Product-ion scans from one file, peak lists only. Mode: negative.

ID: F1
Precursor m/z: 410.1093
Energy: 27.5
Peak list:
65.997(9%)
69.898(19%)
72.992(65%)
93.033(36%)
133.028(8%)
135.044(27%)
137.023(10%)
147.044(16%)
150.055(9%)
151.038(9%)
162.055(9%)
165.055(11%)
173.045(100%)
174.056(21%)
191.056(43%)
192.066(15%)
218.045(12%)
236.056(67%)

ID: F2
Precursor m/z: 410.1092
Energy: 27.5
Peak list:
59.012(5%)
72.992(34%)
85.028(12%)
87.008(8%)
93.033(19%)
135.044(17%)
137.023(6%)
147.044(7%)
162.055(8%)
165.055(5%)
173.045(18%)
174.056(6%)
191.055(100%)
200.034(9%)
218.045(13%)
236.056(31%)
272.078(5%)
410.109(25%)

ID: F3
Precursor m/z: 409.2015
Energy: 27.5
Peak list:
75.008(8%)
119.049(5%)
121.029(12%)
148.016(5%)
149.023(5%)
173.060(6%)
175.076(6%)
217.050(10%)
283.061(6%)
293.212(11%)
311.223(14%)
325.108(35%)
349.170(100%)
350.173(10%)
377.176(10%)
381.161(10%)
394.178(32%)
409.197(46%)

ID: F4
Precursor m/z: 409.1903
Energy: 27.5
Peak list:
59.012(6%)
71.012(7%)
75.007(5%)
96.968(3%)
124.016(2%)
201.979(2%)
222.087(4%)
241.003(11%)
255.018(2%)
259.985(3%)
270.041(4%)
298.073(100%)
299.077(6%)
311.220(2%)
333.205(2%)
409.196(10%)

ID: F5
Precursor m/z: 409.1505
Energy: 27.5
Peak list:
59.013(5%)
78.958(4%)
121.028(100%)
122.032(3%)

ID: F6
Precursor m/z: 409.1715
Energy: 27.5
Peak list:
59.013(100%)
71.013(27%)
73.028(23%)
83.013(7%)
85.028(15%)
89.023(7%)
99.007(9%)
101.023(30%)
113.023(14%)
131.034(3%)
159.029(2%)
161.045(10%)
191.055(5%)
235.118(46%)
277.129(5%)
367.161(51%)
368.164(4%)
409.171(44%)

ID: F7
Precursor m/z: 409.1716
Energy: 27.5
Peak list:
59.013(100%)
71.013(24%)
73.028(22%)
83.013(5%)
85.028(13%)
87.007(3%)
89.023(7%)
99.007(8%)
101.023(28%)
113.023(14%)
125.023(3%)
131.034(3%)
161.045(11%)
235.118(37%)
277.129(4%)
367.161(48%)
368.165(4%)
409.171(42%)

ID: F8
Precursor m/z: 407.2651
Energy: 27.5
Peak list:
57.033(7%)
59.013(19%)
71.013(3%)
73.028(13%)
85.028(2%)
87.044(7%)
89.023(2%)
101.023(2%)
123.081(3%)
137.096(2%)
149.096(4%)
155.107(2%)
167.107(5%)
171.102(29%)
253.093(3%)
333.228(3%)
389.254(3%)
407.265(100%)

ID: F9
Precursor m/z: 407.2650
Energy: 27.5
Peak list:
57.033(4%)
59.013(17%)
71.013(3%)
73.028(3%)
85.028(2%)
87.008(3%)
87.044(8%)
96.959(5%)
123.081(3%)
149.096(3%)
155.106(3%)
167.107(3%)
171.102(48%)
253.093(5%)
255.030(5%)
303.219(2%)
389.255(11%)
407.265(100%)

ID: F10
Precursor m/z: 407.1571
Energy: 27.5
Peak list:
59.012(5%)
79.956(6%)
80.964(100%)
151.039(3%)
155.143(4%)
171.102(2%)
173.060(2%)
186.068(4%)
187.078(3%)
247.207(7%)
291.197(22%)
295.062(3%)
297.078(4%)
309.078(4%)
325.184(62%)
326.186(6%)
338.118(3%)
351.124(6%)

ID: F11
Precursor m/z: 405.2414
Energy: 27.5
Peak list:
59.013(100%)
87.879(28%)
88.015(33%)
89.023(48%)
96.959(48%)
97.117(26%)
119.050(73%)
162.993(28%)
171.103(41%)
172.803(28%)
221.082(29%)
323.129(63%)

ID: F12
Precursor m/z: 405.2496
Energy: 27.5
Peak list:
57.033(2%)
59.013(16%)
71.013(10%)
73.028(5%)
85.028(3%)
87.044(4%)
89.023(7%)
101.023(4%)
113.023(3%)
119.034(3%)
125.096(4%)
137.096(3%)
153.091(2%)
171.102(6%)
259.154(3%)
343.213(4%)
387.239(4%)
405.250(100%)

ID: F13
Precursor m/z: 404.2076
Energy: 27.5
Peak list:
80.964(6%)
97.065(5%)
123.080(5%)
125.096(21%)
148.076(85%)
150.092(6%)
185.118(5%)
189.079(8%)
190.123(5%)
231.175(10%)
274.181(4%)
275.165(12%)
300.162(5%)
318.171(47%)
319.176(5%)
323.170(4%)
386.199(5%)
404.208(100%)

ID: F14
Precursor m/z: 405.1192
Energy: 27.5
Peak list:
57.033(3%)
59.013(20%)
71.013(8%)
73.028(8%)
75.008(3%)
85.028(5%)
89.023(5%)
91.018(3%)
93.033(61%)
94.037(3%)
96.959(3%)
101.023(3%)
108.021(48%)
109.029(8%)
201.055(100%)
202.059(5%)
243.067(7%)
243.159(3%)

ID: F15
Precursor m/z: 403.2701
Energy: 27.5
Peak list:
55.982(3%)
59.013(100%)
61.987(4%)
63.907(4%)
65.968(3%)
151.023(3%)
275.165(4%)
295.887(3%)
318.170(12%)
329.233(8%)

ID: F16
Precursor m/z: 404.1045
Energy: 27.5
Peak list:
61.987(100%)
69.746(3%)

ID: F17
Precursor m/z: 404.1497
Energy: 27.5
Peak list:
58.028(14%)
59.013(100%)
71.013(65%)
74.023(24%)
86.023(10%)
89.023(79%)
99.055(22%)
101.023(33%)
113.023(22%)
119.034(33%)
128.034(50%)
143.045(83%)
160.007(18%)
179.056(12%)
210.088(14%)
254.078(19%)
272.089(30%)
306.077(72%)

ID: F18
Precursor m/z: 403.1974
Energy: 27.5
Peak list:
57.033(9%)
59.013(100%)
71.013(54%)
73.028(12%)
75.007(15%)
85.028(19%)
87.008(11%)
89.023(27%)
101.023(23%)
105.018(15%)
113.023(21%)
119.034(9%)
161.045(10%)
181.087(8%)
197.118(45%)
223.133(20%)
241.108(62%)
403.198(47%)

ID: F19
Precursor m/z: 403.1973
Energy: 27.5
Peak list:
59.013(100%)
133.029(2%)
137.024(3%)
178.027(2%)
306.074(5%)

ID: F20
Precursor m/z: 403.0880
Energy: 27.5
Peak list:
67.018(7%)
71.013(4%)
72.992(37%)
85.028(17%)
87.008(11%)
93.033(49%)
109.028(6%)
111.044(8%)
121.028(5%)
136.016(5%)
137.023(55%)
139.039(12%)
149.023(10%)
167.034(7%)
173.045(41%)
191.055(100%)
193.014(8%)
247.046(15%)

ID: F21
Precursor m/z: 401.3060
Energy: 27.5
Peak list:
59.013(1%)
71.012(1%)
121.029(5%)
225.055(1%)
313.071(1%)
401.306(100%)

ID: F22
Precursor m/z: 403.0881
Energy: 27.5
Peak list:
59.013(20%)
71.013(10%)
72.992(20%)
85.028(19%)
87.008(11%)
93.033(37%)
109.028(13%)
121.028(10%)
123.044(21%)
137.023(36%)
139.039(12%)
143.045(11%)
149.023(12%)
167.034(42%)
173.045(100%)
191.056(92%)
193.014(12%)
306.076(12%)

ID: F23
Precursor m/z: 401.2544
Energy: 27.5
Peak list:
52.949(3%)
53.005(3%)
59.013(100%)
69.943(12%)
91.039(3%)
96.959(4%)
121.028(39%)
269.778(3%)
313.071(14%)
327.217(10%)
357.059(5%)

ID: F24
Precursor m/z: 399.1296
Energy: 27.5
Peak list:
57.033(6%)
59.013(65%)
71.013(60%)
73.028(16%)
83.013(11%)
85.028(36%)
89.023(21%)
99.008(8%)
101.023(50%)
113.023(25%)
119.034(9%)
121.029(9%)
129.018(8%)
134.036(9%)
161.045(35%)
193.050(7%)
219.102(6%)
251.113(100%)

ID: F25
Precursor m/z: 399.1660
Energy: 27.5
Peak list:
59.013(100%)
71.013(2%)
85.028(6%)
96.959(2%)
191.056(4%)

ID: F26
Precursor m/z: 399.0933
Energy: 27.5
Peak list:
55.018(4%)
57.033(19%)
59.012(4%)
71.013(9%)
72.992(3%)
73.028(2%)
75.008(3%)
83.013(12%)
85.028(100%)
87.007(3%)
101.023(8%)
111.008(35%)
129.018(29%)
134.036(14%)
161.044(2%)
193.050(4%)
205.035(26%)
223.046(60%)

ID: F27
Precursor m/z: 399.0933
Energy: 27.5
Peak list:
55.018(3%)
57.033(15%)
59.012(8%)
71.013(10%)
75.007(3%)
83.012(8%)
85.028(85%)
87.008(3%)
101.023(6%)
111.008(28%)
129.018(27%)
134.036(14%)
147.028(3%)
193.050(7%)
195.065(12%)
205.035(29%)
223.045(100%)
224.048(4%)

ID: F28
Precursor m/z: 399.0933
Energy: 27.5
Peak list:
55.018(7%)
57.033(26%)
59.013(3%)
67.018(2%)
71.013(10%)
72.992(2%)
75.008(2%)
83.013(11%)
85.028(100%)
101.023(3%)
111.008(22%)
129.018(30%)
134.036(20%)
137.022(2%)
174.104(3%)
193.050(8%)
205.035(16%)
223.044(11%)

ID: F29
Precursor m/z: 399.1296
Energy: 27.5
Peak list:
57.033(5%)
59.013(52%)
71.013(58%)
73.028(14%)
83.013(11%)
85.028(29%)
89.023(23%)
95.013(4%)
99.008(7%)
101.023(50%)
113.023(22%)
119.034(8%)
121.029(10%)
159.029(6%)
161.045(34%)
219.103(6%)
251.113(100%)
252.117(5%)

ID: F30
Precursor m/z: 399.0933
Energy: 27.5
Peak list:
55.018(4%)
57.033(18%)
71.013(5%)
73.028(2%)
83.013(8%)
85.028(100%)
101.023(4%)
111.008(25%)
129.018(44%)
134.036(9%)
161.045(3%)
193.050(8%)
205.035(25%)
223.045(23%)

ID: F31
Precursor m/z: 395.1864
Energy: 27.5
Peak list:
59.012(3%)
71.013(2%)
80.025(3%)
93.033(2%)
93.070(11%)
95.049(23%)
111.080(8%)
121.028(3%)
125.023(4%)
135.081(7%)
137.023(8%)
137.060(9%)
179.071(98%)
180.074(5%)
215.108(3%)
257.155(3%)
283.062(3%)
395.187(100%)

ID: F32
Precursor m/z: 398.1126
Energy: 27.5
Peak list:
59.012(4%)
63.961(54%)
78.985(100%)
85.028(3%)

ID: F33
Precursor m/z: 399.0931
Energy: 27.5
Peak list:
59.013(100%)
71.013(55%)
83.013(17%)
85.028(80%)
89.023(14%)
101.023(27%)
111.008(11%)
113.023(14%)
129.018(22%)
134.036(56%)
143.034(10%)
161.045(19%)
175.039(11%)
191.019(23%)
193.050(54%)
223.045(27%)
251.114(55%)
261.076(16%)

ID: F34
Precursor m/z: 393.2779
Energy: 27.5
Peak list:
50.061(26%)
64.279(27%)
70.153(61%)
70.157(100%)
73.335(27%)
75.954(28%)
82.447(28%)
84.821(28%)
94.183(29%)
145.734(33%)
164.283(32%)
211.274(30%)

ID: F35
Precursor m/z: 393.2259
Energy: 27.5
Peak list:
59.013(23%)
61.987(7%)
139.112(10%)
147.117(5%)
165.128(5%)
171.102(10%)
193.084(13%)
197.118(9%)
211.133(13%)
215.105(8%)
233.116(71%)
234.118(5%)
293.125(10%)
293.212(16%)
311.223(100%)
312.227(10%)
333.204(5%)
393.224(10%)

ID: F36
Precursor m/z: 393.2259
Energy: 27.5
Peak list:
57.033(3%)
59.013(20%)
61.987(3%)
113.096(5%)
139.112(32%)
165.128(4%)
171.102(34%)
185.117(3%)
193.084(11%)
207.100(38%)
215.105(4%)
233.116(24%)
293.212(17%)
311.223(100%)
312.226(9%)
315.193(3%)
333.205(14%)
377.193(3%)

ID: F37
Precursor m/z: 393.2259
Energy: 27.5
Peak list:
59.013(9%)
93.033(3%)
154.099(4%)
163.076(18%)
177.128(3%)
195.138(3%)
233.116(4%)
249.222(4%)
255.066(5%)
262.118(9%)
293.212(61%)
294.215(4%)
305.199(4%)
311.223(80%)
312.227(8%)
315.195(10%)
333.204(100%)
334.208(9%)

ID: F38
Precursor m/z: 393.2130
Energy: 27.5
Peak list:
59.013(100%)

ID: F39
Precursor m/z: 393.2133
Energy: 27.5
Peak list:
59.013(100%)

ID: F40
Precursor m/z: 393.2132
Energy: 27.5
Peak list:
59.013(100%)
71.013(14%)
73.028(5%)
83.013(4%)
83.049(4%)
87.044(10%)
89.023(3%)
101.023(8%)
117.118(3%)
209.118(80%)
210.121(6%)

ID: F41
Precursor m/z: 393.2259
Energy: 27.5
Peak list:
59.013(17%)
70.099(4%)
127.112(4%)
139.112(20%)
171.102(33%)
185.118(5%)
193.084(12%)
201.113(4%)
207.100(20%)
211.134(5%)
219.100(7%)
233.116(16%)
255.066(18%)
293.212(8%)
311.223(100%)
312.226(9%)
315.194(27%)
333.204(22%)

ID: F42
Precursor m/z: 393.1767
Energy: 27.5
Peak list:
55.018(5%)
57.033(3%)
59.012(36%)
71.013(42%)
73.028(25%)
83.013(9%)
85.028(24%)
87.007(3%)
89.023(6%)
95.012(3%)
99.008(11%)
101.023(41%)
113.023(19%)
159.029(4%)
161.045(18%)
261.134(64%)
262.138(5%)
393.177(100%)

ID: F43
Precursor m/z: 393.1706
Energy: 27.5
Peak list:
59.012(3%)
61.987(22%)
97.028(4%)
109.028(3%)
121.028(4%)
125.023(3%)
137.024(9%)
159.044(4%)
183.044(2%)
225.055(4%)
255.066(3%)
267.066(6%)
269.046(4%)
291.066(2%)
311.212(4%)
323.127(3%)
375.160(3%)
393.171(100%)

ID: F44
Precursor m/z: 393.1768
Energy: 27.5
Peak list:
59.013(100%)
71.013(62%)
73.028(23%)
85.028(19%)
87.008(4%)
89.023(71%)
95.013(5%)
99.008(74%)
101.023(33%)
113.023(39%)
119.034(20%)
131.034(12%)
143.034(4%)
149.045(31%)
161.045(20%)
179.055(9%)
191.056(35%)
393.177(39%)

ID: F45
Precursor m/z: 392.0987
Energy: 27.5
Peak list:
59.013(2%)
85.028(11%)
87.007(4%)
93.033(9%)
127.039(3%)
135.044(8%)
145.029(3%)
147.044(6%)
173.024(9%)
173.045(7%)
174.055(4%)
179.034(3%)
191.055(100%)
192.059(4%)
200.035(20%)
218.045(11%)
230.066(3%)
392.099(7%)

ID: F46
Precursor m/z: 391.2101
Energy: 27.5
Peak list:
59.013(46%)
61.987(9%)
83.013(12%)
125.096(14%)
139.112(13%)
163.112(12%)
165.128(17%)
167.107(7%)
209.118(88%)
210.121(7%)
231.100(40%)
247.206(12%)
291.197(100%)
292.199(10%)
309.207(63%)
310.210(7%)
331.187(13%)
391.208(6%)

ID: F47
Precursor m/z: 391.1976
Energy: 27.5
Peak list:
59.013(100%)

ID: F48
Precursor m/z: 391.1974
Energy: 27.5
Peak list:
59.013(100%)

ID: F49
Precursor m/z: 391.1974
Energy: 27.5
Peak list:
59.012(100%)

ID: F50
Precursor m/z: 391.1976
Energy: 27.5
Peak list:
59.013(100%)
71.013(9%)
73.028(2%)
85.028(4%)
89.023(7%)
101.023(7%)
113.023(5%)
119.034(4%)
161.045(4%)

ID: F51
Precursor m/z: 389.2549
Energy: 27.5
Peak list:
57.033(2%)
59.013(6%)
71.013(2%)
73.028(2%)
85.028(2%)
87.044(3%)
89.023(2%)
101.023(2%)
137.096(3%)
139.112(2%)
185.118(10%)
215.129(8%)
243.160(2%)
301.202(9%)
329.233(4%)
341.234(4%)
371.243(2%)
389.254(100%)

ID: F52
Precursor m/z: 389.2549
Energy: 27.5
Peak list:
57.033(2%)
59.013(6%)
71.013(2%)
73.028(2%)
85.028(2%)
87.044(3%)
89.023(2%)
101.023(2%)
137.096(3%)
139.112(2%)
185.118(10%)
215.129(8%)
243.160(2%)
301.202(9%)
329.233(4%)
341.234(4%)
371.243(2%)
389.254(100%)

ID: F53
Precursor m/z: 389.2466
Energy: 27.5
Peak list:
59.013(23%)
71.013(26%)
79.956(33%)
80.964(100%)
94.980(20%)
197.117(38%)
225.007(32%)
229.236(28%)
237.223(24%)
255.233(45%)
299.043(25%)

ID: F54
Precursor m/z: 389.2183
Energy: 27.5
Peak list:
59.013(83%)
71.013(100%)
72.992(6%)
73.028(22%)
83.013(11%)
85.028(36%)
87.008(5%)
89.023(52%)
95.013(7%)
99.008(9%)
101.023(72%)
113.023(40%)
119.034(23%)
143.034(7%)
159.029(7%)
161.045(33%)
179.055(5%)
389.219(15%)

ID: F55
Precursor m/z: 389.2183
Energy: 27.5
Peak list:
58.005(4%)
59.013(100%)
71.013(93%)
73.028(22%)
83.013(8%)
85.028(30%)
87.008(4%)
89.023(71%)
95.013(6%)
99.008(9%)
101.023(79%)
113.023(47%)
119.034(36%)
143.034(5%)
159.029(9%)
161.045(43%)
179.056(9%)
389.218(25%)

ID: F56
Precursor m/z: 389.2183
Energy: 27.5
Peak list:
59.013(95%)
71.013(100%)
72.992(6%)
73.028(20%)
83.013(9%)
85.028(32%)
87.008(5%)
89.023(63%)
95.013(6%)
99.008(8%)
101.023(75%)
113.023(43%)
119.034(30%)
143.034(6%)
159.029(7%)
161.045(33%)
179.055(7%)
389.216(17%)

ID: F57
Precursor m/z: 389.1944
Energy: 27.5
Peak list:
59.013(38%)
65.038(43%)
71.049(24%)
79.956(58%)
96.959(100%)
97.065(49%)
119.086(25%)
121.065(61%)
125.096(42%)
135.081(31%)
185.118(36%)
207.100(68%)
209.118(32%)
235.134(47%)
257.116(59%)
289.181(36%)
307.192(46%)
329.171(76%)

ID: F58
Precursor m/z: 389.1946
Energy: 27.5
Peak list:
57.033(9%)
59.013(49%)
71.012(13%)
97.065(20%)
151.112(24%)
155.108(6%)
163.111(7%)
165.128(27%)
179.107(12%)
181.123(36%)
191.108(17%)
209.118(100%)
233.116(11%)
245.191(19%)
289.182(31%)
307.192(38%)
329.172(10%)
389.192(9%)

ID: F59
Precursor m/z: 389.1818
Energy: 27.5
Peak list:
59.013(10%)
71.013(6%)
85.028(2%)
89.023(5%)
101.023(4%)
111.081(2%)
113.023(5%)
165.128(23%)
183.138(71%)
184.142(4%)
207.138(3%)
209.118(2%)
225.149(2%)
227.128(100%)
228.132(6%)
251.129(5%)
291.077(3%)

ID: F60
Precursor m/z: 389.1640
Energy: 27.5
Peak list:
79.956(4%)
96.959(100%)
389.164(35%)

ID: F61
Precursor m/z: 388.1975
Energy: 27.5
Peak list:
61.987(58%)
64.939(5%)
79.956(100%)
80.964(13%)
96.959(43%)
248.013(6%)
290.185(8%)

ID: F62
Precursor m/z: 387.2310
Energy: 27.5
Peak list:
55.144(55%)
62.230(53%)
66.361(60%)
71.013(91%)
74.376(62%)
101.023(100%)
102.389(52%)

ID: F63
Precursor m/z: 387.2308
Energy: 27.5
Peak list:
59.012(100%)
71.013(69%)
235.173(39%)

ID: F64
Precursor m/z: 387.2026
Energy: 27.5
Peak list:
59.013(100%)
71.013(96%)
72.992(7%)
73.028(18%)
83.013(9%)
85.028(33%)
89.023(74%)
95.013(7%)
99.008(6%)
101.023(75%)
113.023(43%)
119.034(32%)
143.034(6%)
159.029(6%)
161.045(26%)
179.055(6%)
225.149(13%)
387.202(22%)

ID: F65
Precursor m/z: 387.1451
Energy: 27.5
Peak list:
95.049(6%)
97.028(9%)
109.028(32%)
123.044(21%)
125.023(18%)
137.023(11%)
149.023(7%)
151.039(13%)
161.060(9%)
179.034(7%)
187.039(8%)
203.071(19%)
205.050(14%)
245.082(23%)
289.072(100%)
290.076(8%)
343.119(14%)
387.145(40%)

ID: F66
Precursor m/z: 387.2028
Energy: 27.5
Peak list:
57.033(5%)
59.013(100%)
71.013(90%)
72.992(6%)
73.028(16%)
83.013(9%)
85.028(30%)
87.008(5%)
89.023(54%)
95.013(6%)
99.008(7%)
101.023(56%)
113.023(34%)
119.034(24%)
143.034(5%)
161.045(20%)
225.149(9%)
387.202(17%)

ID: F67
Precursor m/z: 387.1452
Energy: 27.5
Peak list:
97.028(10%)
109.028(78%)
123.044(23%)
125.023(21%)
135.044(9%)
137.024(13%)
149.023(8%)
151.039(13%)
179.034(8%)
187.039(8%)
203.071(23%)
205.050(16%)
245.082(21%)
289.072(100%)
290.075(8%)
343.119(14%)
343.249(7%)
387.145(45%)

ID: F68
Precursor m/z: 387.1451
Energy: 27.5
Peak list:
97.028(10%)
109.028(33%)
123.044(23%)
125.023(23%)
137.023(11%)
149.024(8%)
151.039(12%)
161.060(9%)
165.018(6%)
179.035(7%)
187.040(7%)
203.071(19%)
205.050(15%)
245.081(27%)
289.072(100%)
290.077(8%)
343.118(15%)
387.145(45%)

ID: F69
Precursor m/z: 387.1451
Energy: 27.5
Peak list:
97.028(8%)
109.028(34%)
123.044(22%)
125.023(19%)
137.024(12%)
149.024(7%)
151.039(11%)
161.060(7%)
179.034(8%)
187.039(7%)
188.047(6%)
203.071(20%)
205.050(15%)
245.082(23%)
289.072(100%)
290.075(8%)
343.118(13%)
387.145(44%)

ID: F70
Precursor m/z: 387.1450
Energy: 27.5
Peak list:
97.028(8%)
109.028(30%)
123.044(21%)
125.023(17%)
137.023(12%)
149.024(7%)
151.039(12%)
161.060(8%)
179.034(6%)
187.039(7%)
188.047(6%)
203.071(19%)
205.050(13%)
245.081(22%)
289.072(100%)
290.075(8%)
343.118(14%)
387.145(43%)

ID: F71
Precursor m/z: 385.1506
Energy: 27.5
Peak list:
59.013(100%)
85.028(3%)
179.107(2%)

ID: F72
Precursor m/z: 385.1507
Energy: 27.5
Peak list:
59.013(100%)
85.028(2%)
179.107(3%)

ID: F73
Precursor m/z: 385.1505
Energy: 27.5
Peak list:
59.013(37%)
71.013(17%)
85.028(11%)
89.023(12%)
101.023(7%)
113.023(9%)
119.034(3%)
125.023(5%)
135.029(7%)
135.117(11%)
137.024(13%)
161.096(4%)
165.018(4%)
179.107(100%)
180.111(4%)
223.097(23%)
247.097(3%)
265.107(4%)

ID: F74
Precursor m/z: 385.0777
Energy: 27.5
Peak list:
57.033(13%)
59.012(7%)
71.012(5%)
83.012(3%)
84.020(2%)
85.028(100%)
103.002(2%)
111.008(5%)
129.018(9%)
134.037(4%)
147.029(9%)
173.044(3%)
191.019(22%)
191.055(8%)
193.013(3%)
205.035(3%)
209.030(23%)
223.045(12%)

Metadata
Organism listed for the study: Artocarpus heterophyllus
MS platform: Q Exactive
Study: Reference metabolome of Artocarpus heterophyllus, several tissues, redundant spectra removed
